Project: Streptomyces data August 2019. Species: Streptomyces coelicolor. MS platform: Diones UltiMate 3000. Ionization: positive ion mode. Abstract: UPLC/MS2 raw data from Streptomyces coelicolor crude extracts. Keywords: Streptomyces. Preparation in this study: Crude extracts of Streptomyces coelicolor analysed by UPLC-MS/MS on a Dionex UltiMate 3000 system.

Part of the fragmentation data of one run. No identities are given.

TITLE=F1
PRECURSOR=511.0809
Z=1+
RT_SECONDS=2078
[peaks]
68.0501 | 100
511.0783 | 34
380.0204 | 10
356.0200 | 6
384.0157 | 6
366.0049 | 6
423.0641 | 5
276.6951 | 2
408.6783 | 2

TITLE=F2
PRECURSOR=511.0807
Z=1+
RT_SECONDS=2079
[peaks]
68.0501 | 100
511.0792 | 39
380.0204 | 15
366.0048 | 8
423.0629 | 7
384.0157 | 6
356.0212 | 3
300.8262 | 3
67.0818 | 3
217.2061 | 3
88.0140 | 3
402.6856 | 3
428.1081 | 2
144.1423 | 2
51.9527 | 2

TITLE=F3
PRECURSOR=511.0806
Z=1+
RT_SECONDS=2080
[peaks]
68.0501 | 100
511.0796 | 38
380.0204 | 11
423.0649 | 10
384.0160 | 8
356.0191 | 5
382.8022 | 4
173.8166 | 3
51.0060 | 3
50.9436 | 2

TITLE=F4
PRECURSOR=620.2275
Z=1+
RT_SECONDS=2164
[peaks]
371.1581 | 100
118.0320 | 70
76.0221 | 48
146.0264 | 47
69.0341 | 31
313.1169 | 28
204.0679 | 28
144.0470 | 27
439.1859 | 22
301.1161 | 12
190.0523 | 11
204.1008 | 10
421.1739 | 9
186.0582 | 9
369.1429 | 8
162.0576 | 7
168.0470 | 6
326.1375 | 5
58.9957 | 4
84.0448 | 4
399.0710 | 4
351.1302 | 3
474.0471 | 3
207.1339 | 3
158.0828 | 3
53.9525 | 3
104.0012 | 3

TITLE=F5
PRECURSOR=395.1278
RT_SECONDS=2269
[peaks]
351.2416 | 100
349.2256 | 93
150.0368 | 28
69.0342 | 26
334.2148 | 22
176.0523 | 17
377.2202 | 13
196.0246 | 12
204.0472 | 10
284.2009 | 10
208.0269 | 9
218.0628 | 8
333.2304 | 8
367.2368 | 7
220.0781 | 6
158.0443 | 5
221.0735 | 5
323.2473 | 4
188.1059 | 4
152.0527 | 4
250.0350 | 4
293.1628 | 4
130.0646 | 4
306.2202 | 4
335.2103 | 4
190.0163 | 3
172.0749 | 2
339.1659 | 2
321.2307 | 2
95.0858 | 2
309.2326 | 2
266.0674 | 2
80.0497 | 2
328.1885 | 2

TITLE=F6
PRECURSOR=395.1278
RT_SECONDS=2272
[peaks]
351.2416 | 100
349.2257 | 90
150.0368 | 43
69.0341 | 36
334.2155 | 23
176.0525 | 22
196.0241 | 21
377.2212 | 13
208.0268 | 12
204.0469 | 11
220.0787 | 11
221.0735 | 9
188.1062 | 9
218.0627 | 8
284.2001 | 8
367.2367 | 8
152.0523 | 7
323.2478 | 7
158.0444 | 6
250.0332 | 6
306.2202 | 6
190.0161 | 4
333.2314 | 4
335.2109 | 4
234.0929 | 3
95.0857 | 3
80.0499 | 3
172.0742 | 3
130.0643 | 3
282.1838 | 2
267.1482 | 2
278.1522 | 2
190.0854 | 2
68.0502 | 2
309.2314 | 2
392.4389 | 2

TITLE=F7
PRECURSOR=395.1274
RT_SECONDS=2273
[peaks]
351.2416 | 100
349.2258 | 91
150.0366 | 56
69.0341 | 47
176.0524 | 31
196.0242 | 23
204.0468 | 20
334.2155 | 18
218.0623 | 15
208.0271 | 15
284.1997 | 13
377.2179 | 11
221.0724 | 10
220.0781 | 9
250.0347 | 8
158.0441 | 8
152.0521 | 7
188.1068 | 6
367.2372 | 6
190.0158 | 5
333.2290 | 5
323.2466 | 4
328.1881 | 4
172.0749 | 4
309.2306 | 4
130.0651 | 4
74.0064 | 4
203.0634 | 4
234.0938 | 3
266.0663 | 3
249.0517 | 3
306.2208 | 3
88.0396 | 3
335.2090 | 3
317.1908 | 3
190.0850 | 3

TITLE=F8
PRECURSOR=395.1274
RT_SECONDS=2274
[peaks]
351.2418 | 100
349.2260 | 94
150.0367 | 64
69.0342 | 50
176.0521 | 34
196.0240 | 33
204.0475 | 19
334.2140 | 19
208.0265 | 17
218.0625 | 15
377.2206 | 13
220.0776 | 11
188.1064 | 11
152.0524 | 10
221.0737 | 10
250.0352 | 9
284.2002 | 9
158.0441 | 9
190.0160 | 8
323.2468 | 7
333.2311 | 7
367.2364 | 6
172.0745 | 6
130.0650 | 4
233.0859 | 4
264.0462 | 4
190.1216 | 3
203.0627 | 3
88.0394 | 3
190.0859 | 3
93.0703 | 3
309.2341 | 3
293.1643 | 3
165.0616 | 3
91.8777 | 3
162.0211 | 3

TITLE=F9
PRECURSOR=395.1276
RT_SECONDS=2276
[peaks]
349.2258 | 100
351.2416 | 97
150.0367 | 70
69.0342 | 64
196.0241 | 47
176.0524 | 40
334.2151 | 27
218.0623 | 26
208.0268 | 23
204.0471 | 21
250.0349 | 15
221.0738 | 14
152.0526 | 12
220.0787 | 12
377.2199 | 12
284.2000 | 11
190.0164 | 9
158.0442 | 9
172.0750 | 8
323.2476 | 8
188.1067 | 7
264.0501 | 7
233.0864 | 7
162.0216 | 6
333.2321 | 6
306.2208 | 5
367.2352 | 5
130.0648 | 5
234.0934 | 5
190.0847 | 4
144.0800 | 4
190.0677 | 4
203.0626 | 4
266.0647 | 4
278.1533 | 4
112.0391 | 4

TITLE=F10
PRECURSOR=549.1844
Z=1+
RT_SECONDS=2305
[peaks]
199.0528 | 100
220.0779 | 66
69.0342 | 36
318.1259 | 33
118.0320 | 32
76.0221 | 18
144.0473 | 14
146.0264 | 12
152.0527 | 11
204.0668 | 10
185.8045 | 8
347.7251 | 8
156.8540 | 7
367.0411 | 7
171.9170 | 6

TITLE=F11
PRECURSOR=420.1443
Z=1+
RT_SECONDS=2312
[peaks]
136.0754 | 100
323.0909 | 57
174.0539 | 20
201.0544 | 8
285.0758 | 8
243.0643 | 7
227.0336 | 7
156.0798 | 7
337.1753 | 7
109.0099 | 6
284.1318 | 6
200.0724 | 6
63.0907 | 5

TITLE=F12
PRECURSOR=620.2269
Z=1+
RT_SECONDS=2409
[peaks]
371.1585 | 100
118.0320 | 63
146.0263 | 48
76.0221 | 47
439.1842 | 43
69.0341 | 40
204.0685 | 34
313.1180 | 29
144.0471 | 27
204.1018 | 24
457.1966 | 21
421.1762 | 18
190.0533 | 16
369.1444 | 14
162.0578 | 12
326.1382 | 12
301.1176 | 11
168.0476 | 10
389.1691 | 8
186.0590 | 8
387.1562 | 7
388.1607 | 7
278.8365 | 6
344.1486 | 6
418.0436 | 6
531.1611 | 6
227.8815 | 6
231.9822 | 6
296.2522 | 6
412.9101 | 6
256.8226 | 6
183.0003 | 5
115.8644 | 5

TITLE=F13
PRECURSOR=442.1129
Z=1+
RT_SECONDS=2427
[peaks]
424.1012 | 100
177.0649 | 30
336.0847 | 28
175.0858 | 7
219.0759 | 5
410.2390 | 4
442.1129 | 4
112.8850 | 3
406.0931 | 3
380.1144 | 3
70.8850 | 2

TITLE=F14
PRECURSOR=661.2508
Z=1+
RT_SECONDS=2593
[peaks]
269.1273 | 100
271.1068 | 66
287.1377 | 56
313.1161 | 21
270.1117 | 12
227.1178 | 12
472.4560 | 8
272.1157 | 8
472.5661 | 7
472.5131 | 7
285.1234 | 5
252.1008 | 5
331.1317 | 5
218.2499 | 4
358.9786 | 4

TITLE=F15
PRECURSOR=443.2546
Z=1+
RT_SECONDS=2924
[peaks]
187.0495 | 100
177.0653 | 76
443.2524 | 67
178.0726 | 18
175.0865 | 10
237.0882 | 10
161.0706 | 8
219.0746 | 7
296.2695 | 6

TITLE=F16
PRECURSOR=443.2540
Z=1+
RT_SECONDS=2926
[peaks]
187.0496 | 100
443.2521 | 94
177.0650 | 81
178.0719 | 22
175.0859 | 17
161.0707 | 11
201.0657 | 11
237.0859 | 9
183.1931 | 7
158.1589 | 6

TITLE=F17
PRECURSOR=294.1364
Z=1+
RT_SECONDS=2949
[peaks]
169.0755 | 100
223.1214 | 29
196.1115 | 23
214.1219 | 19
276.1974 | 7
166.2039 | 7
183.1036 | 7
277.1096 | 6
50.9149 | 4

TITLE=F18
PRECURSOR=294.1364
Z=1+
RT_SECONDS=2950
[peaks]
169.0753 | 100
223.1207 | 33
196.1116 | 23
214.1217 | 19
241.1330 | 12
131.0870 | 8
152.9742 | 6
60.0572 | 6
50.9377 | 5

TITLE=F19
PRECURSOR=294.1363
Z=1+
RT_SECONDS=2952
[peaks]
169.0753 | 100
223.1221 | 40
196.1114 | 27
214.1217 | 25
241.1335 | 9
277.1085 | 7
217.7735 | 6

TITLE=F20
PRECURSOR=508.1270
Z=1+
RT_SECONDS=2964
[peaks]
158.0806 | 100
114.0913 | 50
317.0441 | 38
112.0756 | 33
377.0686 | 31
351.0516 | 28
140.0701 | 24
299.0349 | 21
360.0526 | 17
359.0569 | 14
430.0960 | 13
420.0738 | 13
349.0365 | 11
334.0739 | 11
257.0432 | 11
289.0160 | 9
97.0289 | 9
331.0255 | 8
291.0309 | 7
345.1246 | 7
404.1160 | 7
313.0523 | 7
163.9406 | 6
316.0623 | 6
289.0508 | 6
150.1729 | 5
162.1850 | 5
89.9750 | 5
58.0027 | 5

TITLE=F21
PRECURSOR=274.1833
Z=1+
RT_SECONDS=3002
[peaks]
210.1843 | 100
228.1369 | 35
108.0478 | 26
172.0753 | 12
91.8776 | 8
56.9424 | 6
54.9740 | 6

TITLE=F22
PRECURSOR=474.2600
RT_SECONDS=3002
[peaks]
474.2577 | 100
410.0964 | 34
442.2329 | 14
472.4685 | 14
382.1007 | 12
472.5251 | 11
472.4096 | 11
412.1100 | 11
150.0663 | 8
456.2453 | 8
91.8829 | 7

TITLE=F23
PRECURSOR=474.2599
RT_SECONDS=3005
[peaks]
474.2587 | 100
410.0935 | 27
412.1089 | 14
382.0999 | 10
442.2292 | 10
322.3293 | 7
382.0085 | 7
396.2924 | 6
132.9301 | 5

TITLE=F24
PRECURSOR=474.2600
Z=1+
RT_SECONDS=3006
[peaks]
474.2585 | 100
410.0941 | 20
456.2467 | 8
442.2350 | 7
263.7065 | 6
382.1004 | 6
336.2158 | 6
413.2290 | 6
221.1413 | 5
181.1476 | 5

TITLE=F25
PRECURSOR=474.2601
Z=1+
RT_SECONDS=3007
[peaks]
474.2585 | 100
410.0926 | 21
412.1100 | 13
150.0655 | 11
442.2341 | 11
382.0969 | 7
424.2241 | 6
226.2045 | 5
84.0417 | 4
89.8869 | 4

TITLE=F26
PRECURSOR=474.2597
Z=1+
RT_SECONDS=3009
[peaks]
474.2585 | 100
410.0936 | 12
424.2212 | 8
150.0656 | 7
442.2328 | 7
396.2265 | 5
399.4467 | 4
79.9970 | 4
62.9376 | 4
95.9024 | 4

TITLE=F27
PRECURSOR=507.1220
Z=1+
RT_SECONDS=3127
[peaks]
69.0341 | 100
150.0367 | 92
220.0785 | 78
244.0597 | 38
320.0205 | 28
218.0622 | 22
245.0664 | 20
148.0213 | 16
230.0433 | 15
176.0521 | 14
274.0162 | 11
164.0522 | 9
188.1063 | 9
152.0522 | 7
363.0522 | 7
320.0552 | 7
111.9293 | 6
52.0389 | 5
55.0740 | 5

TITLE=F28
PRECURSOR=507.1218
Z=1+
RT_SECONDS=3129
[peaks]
69.0342 | 100
150.0367 | 89
220.0782 | 76
244.0599 | 33
245.0665 | 22
218.0627 | 21
148.0209 | 15
320.0210 | 12
230.0439 | 12
176.0525 | 9
169.0253 | 7
164.0518 | 6
203.0400 | 6
152.0517 | 6
188.1055 | 6
154.1566 | 6
178.0671 | 5
58.0320 | 4

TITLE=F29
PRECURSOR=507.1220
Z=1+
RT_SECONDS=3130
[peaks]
69.0342 | 100
150.0368 | 77
220.0784 | 66
244.0600 | 36
218.0625 | 28
320.0218 | 19
245.0674 | 19
148.0211 | 17
176.0527 | 12
230.0444 | 9
178.0312 | 8
274.0157 | 7
164.0519 | 6
241.0496 | 5
203.0410 | 5
298.8917 | 5
278.2589 | 5
107.0696 | 4
71.9691 | 4

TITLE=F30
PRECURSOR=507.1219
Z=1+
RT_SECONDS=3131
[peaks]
69.0342 | 100
150.0368 | 74
220.0785 | 69
244.0595 | 38
218.0626 | 25
320.0213 | 22
245.0679 | 18
148.0213 | 13
230.0442 | 12
164.0528 | 9
176.0525 | 7
188.1069 | 7
178.0672 | 7
288.0476 | 6
151.0386 | 6
247.9681 | 5
274.0150 | 5
178.1105 | 4
109.1436 | 4

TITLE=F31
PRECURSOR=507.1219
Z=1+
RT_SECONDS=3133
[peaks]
69.0341 | 100
220.0782 | 75
150.0368 | 69
244.0597 | 33
218.0625 | 19
320.0216 | 17
245.0675 | 14
176.0518 | 13
148.0211 | 9
230.0444 | 9
164.0520 | 8
152.0527 | 8
288.0479 | 7
242.0414 | 7
151.0385 | 6
242.3011 | 5
91.8835 | 5
311.2425 | 5
172.2191 | 5
54.0508 | 4
51.0300 | 4
50.9978 | 4

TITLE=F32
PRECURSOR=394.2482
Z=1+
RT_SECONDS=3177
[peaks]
394.2472 | 100
377.2211 | 32
334.1065 | 12
162.0653 | 11
269.1534 | 5
232.1884 | 3
296.0013 | 2
310.0115 | 2
268.9672 | 2
310.1748 | 2
141.1844 | 2
250.1266 | 2
172.1574 | 2

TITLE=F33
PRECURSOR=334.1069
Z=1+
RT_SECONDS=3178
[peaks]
334.1060 | 100
292.0589 | 12
306.1109 | 12
278.1147 | 6
115.9880 | 4
83.0685 | 4
64.0526 | 4

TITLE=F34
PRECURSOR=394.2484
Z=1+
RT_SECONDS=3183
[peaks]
394.2472 | 100
334.1060 | 12
162.0653 | 11
377.2203 | 9
306.1104 | 3
264.3105 | 2
205.7554 | 1
269.1539 | 1
134.8923 | 1
64.9381 | 1
122.9974 | 1
53.8960 | 1

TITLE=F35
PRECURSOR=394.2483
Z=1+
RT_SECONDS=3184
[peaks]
394.2473 | 100
162.0655 | 11
334.1062 | 11
377.2192 | 5
306.1116 | 3
231.8001 | 1
63.9156 | 1

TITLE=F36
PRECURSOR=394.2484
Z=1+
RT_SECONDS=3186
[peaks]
394.2473 | 100
162.0657 | 12
334.1061 | 11
377.2214 | 3
306.1108 | 2
91.8837 | 1
346.8633 | 1
325.1379 | 1
151.9652 | 1
278.1135 | 1
50.0705 | 1

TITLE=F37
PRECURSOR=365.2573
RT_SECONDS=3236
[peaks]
347.2316 | 100
365.2575 | 89
301.2264 | 12
329.2204 | 3
303.2424 | 2
213.1022 | 2

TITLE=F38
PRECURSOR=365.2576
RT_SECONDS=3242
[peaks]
365.2574 | 100
347.2315 | 91
301.2265 | 11
329.2218 | 4
213.1010 | 2
303.2405 | 2

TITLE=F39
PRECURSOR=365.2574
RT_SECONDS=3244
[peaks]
365.2574 | 100
347.2315 | 89
301.2260 | 11
329.2210 | 3
213.1031 | 2

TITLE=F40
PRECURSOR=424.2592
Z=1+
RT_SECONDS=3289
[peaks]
424.2618 | 100
290.1277 | 15
144.0852 | 7
191.0806 | 6
347.2098 | 6
234.7653 | 6
190.1580 | 5
110.0964 | 5
169.0519 | 5
169.1561 | 5
